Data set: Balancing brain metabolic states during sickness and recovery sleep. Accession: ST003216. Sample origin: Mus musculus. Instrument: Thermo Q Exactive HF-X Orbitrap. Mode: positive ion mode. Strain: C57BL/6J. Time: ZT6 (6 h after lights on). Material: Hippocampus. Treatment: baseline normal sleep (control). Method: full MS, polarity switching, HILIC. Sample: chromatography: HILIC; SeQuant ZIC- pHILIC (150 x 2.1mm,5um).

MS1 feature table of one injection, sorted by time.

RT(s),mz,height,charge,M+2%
164,168.1130,5.4e5,-,-
164,120.0556,5.4e5,-,-
164,111.0664,5.2e5,-,-
164,182.0923,5.2e5,-,-
164,222.0983,4.9e5,-,-
164,191.1290,4.4e5,-,-
164,143.0815,4.0e5,-,-
164,111.0794,3.9e5,-,-
164,205.0847,3.4e5,-,-
164,141.0658,3.1e5,-,-
164,130.0611,3.1e5,-,-
165,114.0662,3.7e6,-,-
165,202.1742,1.3e6,-,-
166,74.0599,3.9e6,-,-
166,76.0392,1.7e6,-,-
166,202.1721,8.0e5,-,-
166,144.0767,4.7e5,-,-
166,191.0854,3.9e5,-,-
167,165.1134,3.1e6,-,-
167,194.1398,5.4e5,-,-
167,276.1954,5.1e5,-,-
167,179.1290,4.1e5,-,-
167,156.1243,3.7e5,-,-
168,207.1239,1.8e6,-,-
168,195.1225,1.0e6,-,-
168,902.8158,3.5e5,1,-
168,383.2170,3.0e5,-,-
168,272.1502,2.9e5,-,-
170,516.4252,2.8e6,-,-
170,526.2920,7.4e5,-,-
170,208.1077,5.7e5,-,-
170,124.0756,5.4e5,-,-
170,183.1015,3.1e5,-,-
171,84.0555,2.5e6,-,-
171,84.0807,1.9e6,-,-
171,115.0865,1.1e6,-,-
171,87.0552,1.0e6,-,-
171,130.0974,5.8e5,-,-
171,71.0603,4.4e5,-,-
172,110.0712,6.2e6,-,-
172,97.0760,5.9e6,-,-
172,126.1024,5.3e6,1,-
172,101.0709,4.3e6,-,-
172,87.0916,3.0e6,-,-
172,101.0345,3.0e6,-,-
172,153.1134,2.5e6,1,-
172,99.0916,1.6e6,-,-
172,128.1180,1.5e6,-,-
172,192.1242,1.3e6,-,-
172,128.0817,1.2e6,-,-
172,103.0866,1.1e6,-,-
172,115.0501,1.1e6,-,-
172,142.0974,8.9e5,-,-
172,167.1290,8.3e5,-,-
172,180.1242,7.3e5,-,-
172,140.1181,7.1e5,-,-
172,114.1024,7.0e5,-,-
172,94.0651,5.9e5,-,-
172,152.1181,5.7e5,-,-
172,206.1398,4.3e5,-,-
172,142.0610,3.7e5,-,-
172,158.0923,3.5e5,-,-
172,88.0505,3.4e5,-,-
172,183.1239,3.4e5,-,-
172,208.1555,3.0e5,-,-
173,132.1018,4.1e6,-,-
173,130.0862,3.9e6,-,-
173,111.0916,2.9e6,-,-
173,138.1025,1.8e6,-,-
173,109.0760,1.3e6,-,-
173,215.1037,6.2e5,-,-
173,121.0760,5.7e5,-,-
173,124.0894,5.0e5,-,-
173,86.0837,4.4e5,-,-
173,172.0716,4.0e5,-,-
173,426.3567,3.4e5,-,-
173,141.1021,3.0e5,-,-
174,129.1102,1.8e6,-,-
174,136.0215,1.7e6,-,-
174,193.1333,7.6e5,-,-
174,192.0686,7.3e5,-,-
174,89.0709,6.4e5,-,-
174,168.1229,6.2e5,-,-
174,122.0964,4.9e5,-,-
174,256.1652,3.9e5,-,-
174,112.0756,3.6e5,-,-
174,221.1696,3.3e5,-,-
174,400.2437,3.0e5,-,-
175,99.0552,6.2e6,-,-
175,166.0974,3.2e6,-,-
175,151.0978,3.1e6,-,-
175,81.0446,2.8e6,-,-
175,73.0759,2.5e6,-,-
175,100.0630,1.3e6,-,-
175,230.1398,9.7e5,1,-
175,70.0651,8.0e5,-,-
175,125.0838,7.2e5,-,-
175,313.1752,6.2e5,-,-
175,128.0454,5.3e5,-,-
175,225.1344,5.2e5,-,-
175,129.1021,4.6e5,-,-
176,106.0862,3.1e6,-,-
176,454.2918,1.9e6,-,-
176,544.3390,1.4e6,-,-
176,228.1230,9.4e5,-,-
176,115.0946,8.3e5,-,-
176,244.2267,7.1e5,-,-
176,361.0441,6.7e5,-,-
176,246.1869,6.1e5,-,-
176,663.4527,6.0e5,-,-
176,216.1591,5.2e5,-,-
176,419.3145,4.3e5,-,-
176,74.0963,3.5e5,-,-
177,310.1773,4.6e6,-,-
177,103.0946,4.2e6,-,-
177,146.1175,4.0e6,-,-
177,80.0494,3.7e6,-,-
177,176.0375,2.6e6,-,-
177,184.1694,2.3e6,-,-
177,374.1932,2.0e6,-,-
177,372.3101,2.0e6,-,-
177,119.0604,1.6e6,-,-
177,310.2218,1.0e6,-,-
177,343.2951,9.0e5,-,-
177,85.0634,8.0e5,-,-
177,142.1224,7.2e5,-,-
177,90.0913,6.1e5,-,-
178,298.0963,6.4e6,-,-
178,203.1864,4.3e6,-,-
178,296.0984,3.7e6,-,-
178,127.0501,3.1e6,-,-
178,159.0763,2.8e6,-,-
178,177.0868,2.7e6,-,-
178,201.3469,2.0e6,-,-
178,219.1341,1.9e6,-,-
178,154.0497,1.6e6,-,-
178,147.0763,1.3e6,-,-
178,96.0443,1.3e6,-,-
178,277.1025,1.2e6,-,-
178,474.2256,1.1e6,-,-
178,147.0652,9.2e5,-,-
178,170.1174,9.2e5,-,-
178,110.0599,7.8e5,-,-
178,164.0817,6.9e5,-,-
178,160.0967,6.8e5,-,-
178,229.1544,6.7e5,-,-
178,128.0704,6.1e5,-,-
178,170.0923,5.9e5,-,-
178,81.0698,5.2e5,-,-
178,72.0443,4.6e5,-,-
178,332.1846,4.2e5,-,-
178,175.1075,4.2e5,-,-
180,134.0269,4.0e6,-,-
180,434.1949,3.3e6,-,-
180,116.0705,1.6e6,-,-
180,245.1493,1.1e6,-,-
180,193.1084,1.1e6,-,-
180,172.0966,5.5e5,-,-
180,200.1644,4.7e5,-,-
181,191.0484,1.5e6,-,-
181,380.2554,9.4e5,-,-
182,135.1014,3.2e6,-,-
182,132.0654,1.3e6,-,-
182,129.0657,3.0e5,-,-
183,196.1179,2.0e6,-,-
183,250.0931,1.8e6,-,-
183,220.1110,3.9e5,-,-
183,415.2107,3.0e5,-,-
183,208.1079,2.9e5,-,-
183,212.0888,2.9e5,-,-
185,171.1127,4.0e6,-,-
185,122.0811,1.7e6,-,-
186,194.0845,5.3e6,-,-
186,240.0711,5.3e5,-,-
186,323.1807,3.9e5,-,-
186,212.0700,3.8e5,-,-
186,142.0862,2.9e5,-,-
187,110.0713,1.4e6,-,-
187,151.0979,8.6e5,-,-
187,111.0916,5.8e5,-,-
187,220.1231,5.3e5,-,-
187,90.0549,4.9e5,-,-
187,212.0891,4.7e5,-,-
187,101.0345,3.9e5,-,-
187,138.1026,3.2e5,-,-
187,169.1222,3.2e5,-,-
187,100.0504,2.9e5,-,-
189,220.1115,6.2e5,-,-
189,128.0817,3.7e5,-,-
189,220.1260,3.2e5,-,-
189,102.0549,3.0e5,-,-
190,220.1127,5.8e5,-,-
190,220.0914,5.2e5,-,-
190,126.0219,4.2e5,-,-
191,246.1141,6.0e5,-,-
191,212.1009,5.0e5,-,-
191,324.0912,3.7e5,-,-
191,185.0920,3.2e5,-,-
192,125.0709,4.3e6,-,-
192,202.1075,3.4e6,1,-
192,184.0967,1.7e6,-,-
192,242.0996,9.9e5,1,-
192,423.1822,7.0e5,1,-
192,203.1025,3.3e5,-,-
192,171.1490,2.9e5,-,-
193,85.0760,2.9e6,-,-
193,112.0868,1.8e6,-,-
193,110.0712,1.3e6,-,-
193,103.0865,9.7e5,-,-
193,97.0760,8.0e5,-,-
193,111.0916,5.6e5,-,-
193,163.0977,4.9e5,-,-
193,136.0869,4.5e5,-,-
195,545.4598,4.5e5,-,-
196,168.0324,4.6e5,-,-
196,212.0902,4.5e5,-,-
199,337.1488,3.1e6,1,-
199,355.1594,2.4e6,1,-
199,219.0862,1.1e6,1,-
199,372.1859,5.8e5,-,-
199,383.3150,3.6e5,-,-
200,85.0760,3.5e6,-,-
200,246.1697,1.5e6,1,-
200,103.0865,9.9e5,-,-
200,137.0821,7.9e5,-,-
200,179.0927,7.0e5,-,-
200,126.1025,5.6e5,-,-
201,315.1580,3.1e5,-,-
201,212.1211,3.0e5,-,-
204,113.0345,1.2e6,-,-
205,85.0759,5.5e5,-,-
205,320.2427,4.1e5,-,-
207,150.1124,9.3e5,-,-
207,212.0700,3.4e5,-,-
208,98.0712,6.3e6,-,-
208,125.0709,4.9e6,-,-
208,112.0869,3.2e6,-,-
208,140.0818,2.1e6,-,-
208,110.0712,1.9e6,-,-
208,137.0821,1.7e6,-,-
208,122.0713,1.4e6,-,-
208,172.2059,1.4e6,1,-
208,97.0760,1.3e6,-,-
208,171.0763,1.1e6,-,-
208,123.0665,1.1e6,-,-
208,136.0869,1.0e6,-,-
208,151.0979,9.0e5,-,-
208,126.0661,8.6e5,-,-
208,165.0770,7.8e5,-,-
208,149.0822,7.7e5,-,-
208,154.0974,6.8e5,-,-
208,138.0662,6.6e5,-,-
208,167.0927,6.5e5,-,-
208,152.0818,6.5e5,-,-
208,163.0977,6.1e5,-,-
208,195.0877,5.7e5,-,-
208,155.0927,5.7e5,-,-
208,146.0811,5.4e5,-,-
208,156.0768,5.2e5,-,-
208,170.0923,5.2e5,-,-
208,206.1032,5.0e5,-,-
208,181.1082,4.9e5,-,-
208,193.1084,4.7e5,-,-
208,141.0771,4.5e5,-,-
208,117.0658,4.3e5,-,-
208,191.0927,4.3e5,-,-
208,176.0928,3.9e5,-,-
208,102.0661,3.9e5,-,-
208,161.0822,3.8e5,-,-
208,139.0978,3.5e5,-,-
208,142.0611,3.3e5,-,-
208,131.0815,3.1e5,-,-
208,153.0770,3.0e5,-,-
208,135.0665,2.8e5,-,-
215,212.1196,3.2e5,-,-
217,85.0760,2.0e6,-,-
217,162.0760,1.2e6,-,-
217,103.0865,7.6e5,-,-
217,120.0655,3.0e5,-,-
218,144.0655,5.7e5,-,-
218,396.0813,3.5e5,-,-
219,126.0662,3.6e5,-,-
219,123.0665,3.6e5,-,-
219,165.0771,3.5e5,-,-
219,379.0546,3.0e5,-,-
220,194.0845,4.5e6,-,-
221,245.1494,1.0e6,1,-
221,180.0324,7.2e5,-,-
221,253.1279,4.6e5,-,-
221,212.0709,3.0e5,-,-
223,212.0902,4.2e5,-,-
224,339.3445,3.0e5,-,-
227,194.0845,4.3e6,-,-
227,135.1015,3.4e6,-,-
227,132.0655,1.4e6,-,-
227,127.0753,3.2e5,-,-
229,114.0549,1.0e6,-,-
230,158.0811,4.1e5,-,-
230,149.0822,2.9e5,-,-
231,85.0760,4.3e6,-,-
231,114.0662,2.6e6,-,-
231,98.0712,2.3e6,-,-
231,112.0869,1.9e6,-,-
231,126.1025,1.6e6,-,-
231,110.0712,1.3e6,-,-
231,103.0865,1.2e6,-,-
231,84.0556,9.4e5,-,-
231,97.0760,9.1e5,-,-
231,151.0979,8.3e5,-,-
231,122.0712,7.7e5,-,-
231,111.0917,7.0e5,-,-
231,137.0821,4.6e5,-,-
231,212.1007,4.4e5,-,-
231,128.1183,4.0e5,-,-
231,101.0345,4.0e5,-,-
231,159.0763,3.9e5,-,-
231,163.0977,3.8e5,-,-
231,115.0865,3.7e5,-,-
231,142.0974,2.9e5,-,-
233,241.0580,4.8e5,-,-
235,239.1388,4.3e6,-,-
235,269.1008,2.2e6,-,-
236,67.0247,2.4e6,-,-
236,257.1127,3.0e5,-,-
237,141.0657,6.1e6,1,2
237,194.0844,5.0e6,-,-
237,125.0708,4.7e6,-,-
237,114.0661,4.4e6,-,-
237,139.0501,2.5e6,1,-
237,95.0603,7.2e5,-,-
237,276.1954,4.7e5,1,-
238,85.0759,3.7e6,-,-
238,98.0712,2.8e6,-,-
238,268.1380,1.6e6,-,-
238,99.0552,1.6e6,-,-
238,112.0868,1.5e6,-,-
238,103.0865,1.1e6,-,-
238,110.0712,1.0e6,-,-
238,136.0868,7.1e5,-,-
238,111.0916,4.9e5,-,-
238,163.0977,4.8e5,-,-
238,139.0977,3.7e5,-,-
238,127.0865,3.7e5,-,-
238,149.0821,3.6e5,-,-
238,419.1304,3.2e5,-,-
238,154.0974,2.9e5,-,-
239,139.1117,6.5e5,-,-
239,212.0897,4.1e5,-,-
239,304.2478,3.5e5,-,-
240,268.1407,1.4e6,-,-
240,268.1198,4.7e5,-,-
240,67.2754,4.0e5,-,-
240,67.2760,2.9e5,-,-
241,268.0684,2.2e6,1,-
241,149.1172,5.1e5,-,-
241,136.0646,3.7e5,-,-
241,136.0578,3.2e5,-,-
241,213.0946,3.2e5,-,-
241,251.0465,2.9e5,-,-
242,85.0759,9.4e5,-,-
242,119.0352,6.9e5,-,-
242,136.0583,5.3e5,-,-
242,391.2836,4.1e5,-,-
242,212.0689,3.4e5,-,-
242,249.1846,3.2e5,-,-
244,269.1014,6.2e6,1,5
244,67.0247,4.2e6,-,-
244,67.0253,3.1e6,-,-
244,390.0877,1.2e6,1,-
244,136.0742,6.4e5,-,-
244,219.1742,4.9e5,-,-
245,479.1912,5.3e6,1,4
245,137.0587,1.4e6,-,-
245,294.1000,1.1e6,-,-
245,372.0771,1.1e6,-,-
245,214.0990,5.6e5,-,-
245,272.0961,4.5e5,2,-
245,67.2754,4.4e5,-,-
245,67.2760,3.7e5,-,-
245,266.8322,3.1e5,-,-
245,293.1037,3.0e5,-,-
246,268.0951,3.2e6,-,-
246,268.0969,3.1e6,-,-
246,112.0868,1.9e6,-,-
246,103.0865,1.4e6,-,-
246,126.1025,1.3e6,-,-
246,110.0712,1.2e6,-,-
246,268.0902,6.7e5,1,-
246,76.0392,6.3e5,-,-
246,128.1182,6.2e5,-,-
246,87.0552,5.4e5,-,-
246,268.0879,4.3e5,-,-
246,269.3843,3.6e5,-,-
246,543.1859,2.9e5,-,-
246,371.0808,2.9e5,-,-
247,194.0845,4.5e6,-,-
247,268.1139,2.4e6,-,-
247,268.0926,1.5e6,1,-
247,268.1223,5.2e5,-,-
247,212.0889,4.6e5,-,-
